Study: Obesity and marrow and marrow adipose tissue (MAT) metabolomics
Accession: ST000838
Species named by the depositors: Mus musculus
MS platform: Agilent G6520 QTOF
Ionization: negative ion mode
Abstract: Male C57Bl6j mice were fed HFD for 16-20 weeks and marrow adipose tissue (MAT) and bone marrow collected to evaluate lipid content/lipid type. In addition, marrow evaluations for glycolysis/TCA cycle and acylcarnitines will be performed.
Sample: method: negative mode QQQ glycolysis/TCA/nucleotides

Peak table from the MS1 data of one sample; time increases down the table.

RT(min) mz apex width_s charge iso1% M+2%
8.93 333.108 7.1e2 10 - - -
8.95 317.095 1.1e3 43 - - -
8.95 503.270 9.5e2 8 - - -
8.96 488.279 7.6e2 7 - - -
8.98 177.043 1.1e3 41 - - -
8.98 367.067 7.4e2 16 - - -
9.00 529.295 8.9e2 12 - - -
9.01 257.927 1.1e3 7 - - -
9.01 332.923 9.3e2 11 - - -
9.01 445.221 7.8e2 9 - - -
9.03 330.978 1.2e3 33 - - -
9.03 119.024 1.0e3 10 - - -
9.05 313.913 1.0e3 18 - - -
9.05 340.040 7.1e2 48 - - -
9.06 415.179 8.5e2 10 - - -
9.06 270.901 8.1e2 20 - - -
9.06 306.061 7.4e2 13 - - -
9.08 311.171 1.1e3 60 - - -
9.08 318.066 8.1e2 14 - - -
9.10 389.120 1.2e3 8 - - -
9.10 488.271 9.2e2 23 - - -
9.10 413.117 7.5e2 4 - - -
9.10 444.247 6.9e2 13 - - -
9.11 230.988 9.8e2 23 - - -
9.11 259.925 7.9e2 28 - - -
9.11 335.905 7.2e2 8 - - -
9.13 276.937 6.7e2 9 - - -
9.15 209.069 1.1e3 32 - - -
9.15 337.902 8.8e2 93 - - -
9.15 513.296 8.6e2 21 - - -
9.16 317.096 1.1e3 12 - - -
9.18 538.961 8.3e2 32 - - -
9.18 272.886 7.0e2 21 - - -
9.18 445.229 6.8e2 29 - - -
9.20 389.126 1.2e3 35 - - -
9.20 343.106 7.4e2 14 - - -
9.20 358.160 6.8e2 10 - - -
9.21 325.184 9.3e2 24 - - -
9.21 474.236 7.8e2 7 - - -
9.25 365.031 8.7e2 21 - - -
9.25 515.277 8.7e2 7 - - -
9.25 488.275 8.6e2 16 - - -
9.26 275.107 9.9e2 34 - - -
9.26 195.038 8.0e2 27 - - -
9.26 289.097 7.3e2 12 - - -
9.28 501.266 1.1e3 54 - - -
9.28 346.095 1.1e3 56 - - -
9.28 212.935 8.9e2 8 - - -
9.28 444.982 6.7e2 9 - - -
9.28 415.185 6.7e2 9 - - -
9.30 430.978 8.2e2 69 - - -
9.30 517.277 7.8e2 43 - - -
9.31 326.025 1.3e3 45 - - -
9.31 263.063 1.2e3 8 - - -
9.31 318.071 8.2e2 12 - - -
9.33 253.016 1.0e3 7 - - -
9.33 311.172 9.4e2 18 - - -
9.33 404.999 7.2e2 11 - - -
9.34 177.040 1.1e3 22 - - -
9.34 346.880 8.3e2 49 - - -
9.36 489.281 1.2e3 38 - - -
9.36 198.956 9.9e2 28 - - -
9.36 275.110 9.4e2 11 - - -
9.38 317.098 1.1e3 5 - - -
9.38 276.936 8.5e2 11 - - -
9.38 291.100 6.9e2 7 - - -
9.39 313.910 9.4e2 20 - - -
9.39 527.279 7.8e2 27 - - -
9.39 389.025 7.8e2 29 - - -
9.41 403.001 1.0e3 31 - - -
9.41 270.900 6.8e2 8 - - -
9.43 461.274 1.3e3 41 - - -
9.43 513.289 8.1e2 13 - - -
9.44 289.092 8.6e2 10 - - -
9.44 290.075 8.6e2 49 - - -
9.44 348.093 8.2e2 38 - - -
9.46 330.089 9.4e2 57 - - -
9.49 209.068 1.1e3 26 - - -
9.51 157.125 9.8e2 73 - - -
9.53 335.908 7.5e2 28 - - -
9.53 251.039 7.4e2 16 - - -
9.53 516.270 7.4e2 32 - - -
9.53 306.065 6.7e2 27 - - -
9.54 325.189 8.6e2 15 - - -
9.54 531.292 7.0e2 7 - - -
9.54 311.175 7.0e2 8 - - -
9.54 500.265 6.7e2 7 - - -
9.58 265.151 1.1e3 80 - - -
9.58 177.043 1.1e3 53 - - -
9.58 275.060 8.4e2 14 - - -
9.58 337.900 7.7e2 20 - - -
9.58 415.183 7.1e2 10 - - -
9.58 155.867 6.8e2 43 - - -
9.61 502.257 1.1e3 75 - - -
9.61 332.920 1.0e3 38 - - -
9.61 374.143 8.0e2 47 - - -
9.61 360.149 7.9e2 5 - - -
9.61 430.976 7.7e2 18 - - -
9.61 473.258 7.0e2 30 - - -
9.61 365.893 7.0e2 80 - - -
9.63 515.285 1.0e3 61 - - -
9.64 472.251 1.1e3 54 - - -
9.64 318.068 8.2e2 17 - - -
9.66 313.912 1.1e3 50 - - -
9.66 474.252 7.1e2 8 - - -
9.66 306.066 6.7e2 8 - - -
9.68 280.986 9.2e2 69 - - -
9.68 517.283 7.7e2 13 - - -
9.69 259.924 7.8e2 49 - - -
9.69 276.935 7.4e2 47 - - -
9.71 458.223 8.1e2 28 - - -
9.73 195.035 1.0e3 11 - - -
9.74 367.066 1.0e3 28 - - -
9.74 444.980 7.0e2 32 - - -
9.76 330.978 1.2e3 17 - - -
9.76 445.228 1.1e3 41 - - -
9.76 299.205 8.1e2 42 - - -
9.76 389.025 7.5e2 18 - - -
9.78 297.036 9.0e2 7 - - -
9.78 419.212 7.2e2 10 - - -
9.79 319.093 9.0e2 16 - - -
9.79 132.870 7.1e2 74 - - -
9.81 253.219 9.9e2 82 - - -
9.81 335.907 7.3e2 18 - - -
9.81 446.239 6.9e2 11 - - -
9.83 358.162 8.5e2 19 - - -
9.83 272.888 7.4e2 30 - - -
9.84 365.034 7.5e2 96 - - -
9.86 318.066 9.8e2 11 - - -
9.86 635.358 8.3e2 59 - - -
9.86 531.292 8.2e2 33 1 49 -
9.88 275.058 8.1e2 17 - - -
9.88 343.107 7.9e2 25 - - -
9.88 325.191 7.1e2 11 - - -
9.88 430.980 6.9e2 24 - - -
9.91 502.264 9.0e2 15 - - -
9.93 513.298 9.5e2 28 - - -
9.93 463.268 8.2e2 35 - - -
9.94 444.240 8.4e2 40 - - -
9.96 177.039 1.1e3 11 - - -
9.96 311.170 7.0e2 9 - - -
9.96 474.243 6.9e2 48 - - -
9.97 360.142 9.3e2 14 - - -
9.97 517.282 8.3e2 8 - - -
9.97 499.260 6.7e2 14 - - -
9.99 297.035 9.8e2 17 - - -
9.99 444.246 9.5e2 10 - - -
9.99 527.280 8.6e2 30 - - -
9.99 136.936 8.3e2 23 - - -
9.99 370.872 8.1e2 75 - - -
9.99 180.994 7.4e2 11 - - -
9.99 132.870 7.2e2 13 - - -
10.01 209.069 1.1e3 16 - - -
10.01 230.989 9.8e2 63 - - -
10.01 253.223 8.8e2 17 - - -
10.02 269.250 8.4e2 103 - - -
10.02 500.249 7.6e2 8 - - -
10.02 330.089 7.0e2 13 - - -
10.02 377.092 6.6e2 7 - - -
10.04 318.068 1.2e3 26 - - -
10.04 488.277 1.1e3 21 - - -
10.04 415.179 8.8e2 18 - - -
10.06 332.920 1.1e3 16 - - -
10.06 358.157 7.1e2 51 - - -
10.06 474.241 7.1e2 5 - - -
10.07 346.096 1.2e3 47 - - -
10.07 500.260 8.2e2 41 - - -
10.07 338.899 7.1e2 82 - - -
10.07 419.211 6.6e2 6 - - -
10.11 180.993 8.6e2 44 - - -
10.11 335.909 7.2e2 8 - - -
10.12 516.280 7.3e2 10 - - -
10.12 402.144 6.9e2 41 - - -
10.14 157.125 9.5e2 70 - - -
10.14 471.254 7.0e2 7 - - -
10.14 423.094 7.0e2 37 - - -
10.16 374.149 9.7e2 5 - - -
10.16 290.072 9.4e2 43 - - -
10.17 281.250 9.5e2 10 - - -
10.17 421.225 7.5e2 40 - - -
10.19 328.022 7.7e2 15 - - -
10.19 543.286 7.1e2 20 - - -
10.21 196.997 8.6e2 28 - - -
10.21 270.902 8.1e2 7 - - -
10.22 348.095 7.9e2 26 - - -
10.24 415.183 8.9e2 21 - - -
10.24 313.914 8.4e2 8 - - -
10.24 265.153 7.2e2 11 - - -
10.26 504.275 6.7e2 22 - - -
10.27 430.978 7.4e2 47 - - -
10.29 332.919 8.4e2 35 - - -
10.29 313.912 8.3e2 9 - - -
10.29 416.142 7.4e2 9 - - -
10.29 516.274 7.2e2 13 - - -
10.31 263.060 1.1e3 11 - - -
10.32 444.240 9.7e2 16 - - -
10.32 433.295 8.0e2 24 - - -
10.32 531.293 7.7e2 17 - - -
10.32 661.374 6.8e2 44 - - -
10.34 311.913 1.1e3 15 - - -
10.34 346.880 1.0e3 46 - - -
10.34 171.142 8.4e2 4 - - -
10.36 337.902 8.6e2 31 - - -
10.36 543.292 8.6e2 27 - - -
10.36 319.091 7.9e2 10 - - -
10.36 624.319 7.8e2 14 - - -
10.36 340.039 7.5e2 37 - - -
10.37 517.273 9.9e2 19 - - -
10.37 132.870 8.3e2 32 - - -
10.37 325.184 7.9e2 33 - - -
10.37 458.222 7.6e2 38 - - -
10.37 405.000 7.0e2 18 - - -
10.39 358.161 7.6e2 11 - - -
10.39 306.061 7.4e2 16 - - -
10.39 269.253 7.0e2 10 - - -
10.41 444.237 1.0e3 7 - - -
10.41 330.087 9.8e2 9 - - -
10.41 663.348 8.1e2 29 - - -
10.42 417.181 7.4e2 25 - - -
10.42 391.123 7.4e2 28 - - -
10.42 528.278 6.9e2 15 - - -
10.44 291.103 7.5e2 9 - - -
10.44 699.356 7.0e2 33 - - -
10.46 281.252 1.1e3 29 - - -
10.46 445.229 9.6e2 36 - - -
10.46 661.378 7.2e2 7 - - -
10.47 250.042 1.2e3 13 - - -
10.47 128.035 1.1e3 97 - - -
10.47 416.140 7.1e2 6 - - -
10.49 473.254 7.7e2 16 - - -
10.49 343.108 7.6e2 11 - - -
10.49 235.923 7.4e2 39 - - -
10.49 671.336 7.2e2 59 - - -
10.51 517.281 1.1e3 17 - - -
10.51 291.098 7.5e2 14 - - -
10.52 431.180 1.2e3 65 - - -
10.52 275.057 9.7e2 33 - - -
10.52 290.072 9.3e2 9 - - -
10.52 471.260 8.3e2 48 - - -
10.52 335.905 7.7e2 41 - - -
10.54 527.282 1.0e3 17 - - -
10.56 253.019 1.2e3 21 - - -
10.56 306.064 8.8e2 60 - - -
10.56 359.114 7.7e2 20 - - -
10.57 367.069 1.2e3 66 - - -
10.57 318.071 9.0e2 7 - - -
10.57 374.144 7.8e2 35 - - -
10.57 359.108 7.7e2 14 - - -
10.59 445.222 7.7e2 11 - - -
10.59 416.149 7.6e2 12 - - -
10.59 663.349 7.3e2 24 1 56 -
10.59 174.060 6.9e2 51 - - -
10.60 444.244 9.8e2 13 - - -
10.60 340.044 7.6e2 21 - - -
10.60 325.182 7.3e2 18 - - -
10.62 330.091 8.8e2 27 - - -
10.62 459.210 7.1e2 14 - - -
10.62 180.990 6.8e2 28 - - -
10.64 340.038 7.5e2 8 - - -
10.65 265.150 6.9e2 25 - - -
10.67 330.980 1.1e3 9 - - -
10.67 259.923 9.9e2 28 - - -
10.67 484.239 7.6e2 15 - - -
10.69 332.919 1.1e3 65 - - -
10.69 360.146 1.0e3 10 - - -
10.69 333.108 9.0e2 15 - - -
10.69 290.075 8.9e2 9 - - -
10.69 372.143 8.2e2 10 - - -
10.69 661.369 7.6e2 14 - - -
10.70 474.247 1.0e3 39 - - -
10.70 318.067 9.0e2 15 - - -
10.70 531.286 8.4e2 13 - - -
10.70 500.258 8.1e2 29 - - -
10.72 250.045 1.3e3 14 - - -
10.72 313.912 9.4e2 33 - - -
10.72 504.269 8.1e2 30 - - -
10.72 433.296 7.8e2 27 - - -
10.72 514.287 6.7e2 7 - - -
10.74 214.917 7.2e2 34 - - -
10.75 285.105 1.2e3 21 - - -
10.77 297.032 1.0e3 67 - - -
10.77 346.880 8.6e2 8 - - -
10.79 177.041 1.1e3 49 - - -
10.79 531.294 9.6e2 17 - - -
10.79 463.266 8.8e2 18 - - -
10.79 391.123 7.6e2 6 - - -
10.79 272.887 6.8e2 26 - - -
10.80 527.283 9.9e2 13 - - -
10.80 289.098 8.7e2 18 - - -
10.80 458.228 8.6e2 25 - - -
10.80 275.110 8.4e2 17 - - -
10.80 370.870 8.1e2 5 - - -
10.82 697.352 8.8e2 77 - - -
10.82 530.301 8.1e2 12 - - -
10.82 290.071 7.7e2 12 - - -
10.82 423.095 7.2e2 22 - - -
10.84 253.018 1.1e3 7 - - -
10.85 431.177 1.1e3 11 - - -
10.85 253.222 8.7e2 11 - - -
10.85 294.891 8.0e2 28 - - -
10.85 348.094 7.9e2 48 - - -
10.87 458.221 8.5e2 15 - - -
10.87 171.137 7.8e2 18 - - -
10.87 235.924 7.2e2 19 - - -
10.89 330.980 1.2e3 8 - - -
10.89 330.092 8.5e2 19 - - -
10.89 246.058 6.9e2 13 - - -
10.90 431.181 1.2e3 19 - - -
10.90 340.038 9.7e2 11 - - -
10.90 360.143 9.4e2 19 - - -
10.90 474.248 9.4e2 4 - - -
10.94 516.273 8.2e2 27 - - -
10.94 358.163 7.0e2 8 - - -
10.95 196.995 7.1e2 12 - - -
10.95 369.066 7.1e2 7 - - -
10.97 490.275 8.4e2 22 - - -
10.97 289.100 7.8e2 8 - - -
10.97 505.281 7.2e2 18 - - -
10.99 318.072 1.2e3 13 - - -
10.99 473.259 7.8e2 9 - - -
10.99 306.063 7.3e2 32 - - -
11.00 285.103 1.2e3 21 - - -
11.02 257.822 9.1e2 30 - - -
11.02 471.258 8.3e2 25 - - -
11.02 291.100 8.2e2 25 - - -
11.04 474.241 9.9e2 10 - - -
11.04 433.297 9.0e2 10 - - -
11.04 332.923 8.7e2 14 - - -
11.04 136.936 7.5e2 47 - - -
11.04 155.867 7.3e2 66 - - -
11.05 545.290 8.8e2 23 - - -
11.05 171.140 8.3e2 41 - - -
11.07 419.208 1.0e3 19 - - -
11.07 275.057 9.4e2 56 - - -
11.07 359.109 8.8e2 7 - - -
11.07 504.274 8.1e2 12 - - -
11.07 697.356 7.7e2 30 - - -
11.07 389.021 6.7e2 7 - - -
11.09 281.251 1.1e3 144 - - -
11.09 291.097 8.9e2 8 - - -
11.09 531.297 8.6e2 7 - - -
11.10 198.957 8.6e2 96 - - -
11.10 490.279 8.1e2 27 - - -
11.10 335.908 7.3e2 12 - - -
11.12 230.989 8.5e2 25 - - -
11.15 209.067 1.1e3 36 - - -
11.15 318.069 1.1e3 13 - - -
11.15 289.100 1.0e3 8 - - -
11.15 285.106 9.8e2 12 - - -
11.15 530.295 9.8e2 15 - - -
11.15 252.980 9.7e2 8 - - -
11.15 196.994 7.0e2 15 - - -
11.15 246.057 6.9e2 11 - - -
11.19 445.224 1.1e3 20 - - -
11.19 333.108 8.6e2 8 - - -
11.19 251.039 7.5e2 8 - - -
11.19 348.882 7.3e2 6 - - -
11.19 359.114 7.2e2 16 - - -
11.19 541.291 7.0e2 12 - - -
11.19 377.088 6.8e2 9 - - -
11.20 391.124 1.0e3 16 - - -
11.20 360.146 9.4e2 4 - - -
11.20 333.115 8.0e2 19 - - -
11.20 260.921 6.9e2 51 - - -
11.20 528.276 6.8e2 26 - - -
11.22 358.159 8.6e2 50 - - -
11.22 325.186 8.6e2 39 - - -
11.22 500.263 8.2e2 17 - - -
11.22 335.904 7.4e2 10 - - -
11.24 227.204 1.1e3 91 - - -
11.24 177.041 1.1e3 18 - - -
11.24 290.072 1.0e3 81 - - -
11.24 531.287 9.8e2 22 - - -
11.24 157.124 7.6e2 63 - - -
11.25 367.066 1.2e3 31 - - -
11.25 340.038 7.9e2 24 - - -
11.27 141.019 1.2e3 86 - - -
11.27 624.322 8.3e2 48 - - -
11.27 329.926 8.1e2 22 - - -
11.27 446.237 7.9e2 12 - - -
11.27 386.151 7.4e2 47 - - -
11.27 430.976 6.7e2 88 - - -
11.27 587.340 6.7e2 8 - - -
11.28 527.280 1.3e3 37 - - -
11.28 257.928 1.2e3 24 - - -
11.28 280.986 6.8e2 28 - - -
11.30 313.911 1.0e3 59 - - -
11.30 458.223 9.4e2 13 - - -
11.30 195.040 8.8e2 12 - - -
11.30 337.902 8.5e2 117 - - -
11.30 377.092 7.7e2 23 - - -
11.32 433.298 9.7e2 15 - - -
11.32 348.878 7.0e2 17 - - -
11.33 635.359 1.0e3 94 1 63 -
11.33 153.870 9.7e2 56 - - -
11.33 460.231 9.1e2 58 - - -
11.33 471.263 8.0e2 6 - - -
11.33 211.064 6.8e2 25 - - -
11.35 530.305 8.2e2 9 - - -
11.35 673.353 7.1e2 27 - - -
